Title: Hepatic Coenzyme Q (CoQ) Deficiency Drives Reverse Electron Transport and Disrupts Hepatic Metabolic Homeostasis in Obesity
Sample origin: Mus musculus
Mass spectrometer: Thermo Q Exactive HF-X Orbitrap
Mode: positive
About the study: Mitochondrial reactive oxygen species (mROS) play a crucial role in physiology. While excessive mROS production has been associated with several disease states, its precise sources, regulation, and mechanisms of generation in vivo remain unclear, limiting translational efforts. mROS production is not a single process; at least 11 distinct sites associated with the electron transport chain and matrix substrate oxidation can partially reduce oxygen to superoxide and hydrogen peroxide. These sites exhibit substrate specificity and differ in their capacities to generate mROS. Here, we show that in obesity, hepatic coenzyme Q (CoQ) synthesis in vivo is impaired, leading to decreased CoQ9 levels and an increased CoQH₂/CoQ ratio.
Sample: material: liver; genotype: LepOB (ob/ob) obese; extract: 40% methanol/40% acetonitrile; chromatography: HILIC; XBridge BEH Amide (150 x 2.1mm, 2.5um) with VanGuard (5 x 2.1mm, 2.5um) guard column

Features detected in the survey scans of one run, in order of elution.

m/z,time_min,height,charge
252.940,7.88,2.3e4,-
318.971,7.88,1.6e4,-
184.980,7.91,1.9e5,-
322.107,7.91,1.1e5,1
162.998,7.91,1.1e5,-
224.972,7.91,9.3e4,-
334.186,7.91,7.3e4,-
290.944,7.91,4.7e4,-
324.988,7.91,4.2e4,-
179.035,7.91,3.5e4,-
303.006,7.91,2.9e4,-
219.027,7.91,2.3e4,-
284.927,7.91,2.2e4,-
330.937,7.91,2.1e4,-
259.010,7.91,1.8e4,-
219.989,7.91,1.7e4,-
390.891,7.91,1.4e4,-
133.061,7.93,1.8e5,-
155.043,7.93,1.3e5,-
279.039,7.93,3.1e4,-
344.089,7.93,2.3e4,-
300.958,7.93,2.2e4,-
217.155,7.93,1.7e4,-
88.040,7.95,9.3e4,-
177.025,7.95,5.2e4,-
214.059,7.95,4.9e4,-
192.025,7.95,4.2e4,-
214.006,7.95,4.1e4,-
220.067,7.95,3.1e4,-
113.071,7.95,2.3e4,-
97.077,7.97,3.4e4,-
87.056,7.97,3.2e4,-
152.949,7.97,2.2e4,-
199.007,7.97,1.4e4,-
332.170,8.00,7.5e4,1
316.188,8.00,1.4e4,-
168.946,8.02,1.1e5,-
205.170,8.04,2.4e4,-
250.892,8.04,1.9e4,-
214.991,8.04,1.8e4,-
296.918,8.04,1.7e4,-
263.135,8.04,1.5e4,-
574.095,8.04,1.4e4,-
276.192,8.06,2.2e4,-
193.009,8.06,1.9e4,-
288.144,8.09,1.1e5,1
351.099,8.11,1.8e4,-
786.165,8.14,1.1e5,1
274.910,8.14,6.7e4,-
134.081,8.14,4.4e4,-
116.071,8.14,3.8e4,-
308.886,8.14,2.4e4,-
98.061,8.14,1.7e4,-
371.113,8.14,1.4e4,-
234.918,8.16,1.9e5,-
268.893,8.16,9.1e4,-
162.929,8.16,7.6e4,-
326.108,8.16,4.2e4,-
164.007,8.16,3.3e4,-
340.882,8.16,3.0e4,-
374.858,8.16,2.4e4,-
308.097,8.16,2.1e4,-
250.949,8.16,1.9e4,-
348.090,8.16,1.9e4,-
357.213,8.16,1.8e4,-
402.883,8.16,1.5e4,-
440.829,8.16,1.5e4,-
144.928,8.18,7.1e4,-
310.904,8.18,6.2e4,-
318.900,8.18,2.9e4,-
334.865,8.18,2.7e4,-
261.110,8.18,2.4e4,-
416.868,8.18,2.3e4,-
368.946,8.18,2.1e4,-
302.206,8.18,2.1e4,-
392.907,8.18,1.8e4,-
273.167,8.18,1.8e4,-
213.153,8.18,1.6e4,-
241.156,8.18,1.6e4,-
386.890,8.18,1.5e4,-
302.869,8.18,1.4e4,-
309.129,8.21,8.4e4,-
371.228,8.21,4.8e4,-
125.108,8.21,2.3e4,-
215.126,8.21,2.1e4,-
279.942,8.21,1.5e4,-
476.307,8.23,4.3e4,-
331.111,8.23,3.5e4,-
838.164,8.23,2.7e4,-
346.233,8.23,1.7e4,-
449.337,8.23,1.7e4,-
367.121,8.25,1.5e5,-
432.280,8.25,1.2e5,-
441.155,8.25,1.1e5,-
175.072,8.25,5.3e4,-
319.971,8.25,5.1e4,-
298.097,8.25,3.7e4,-
296.009,8.25,2.9e4,-
329.985,8.25,2.4e4,-
195.073,8.25,1.9e4,-
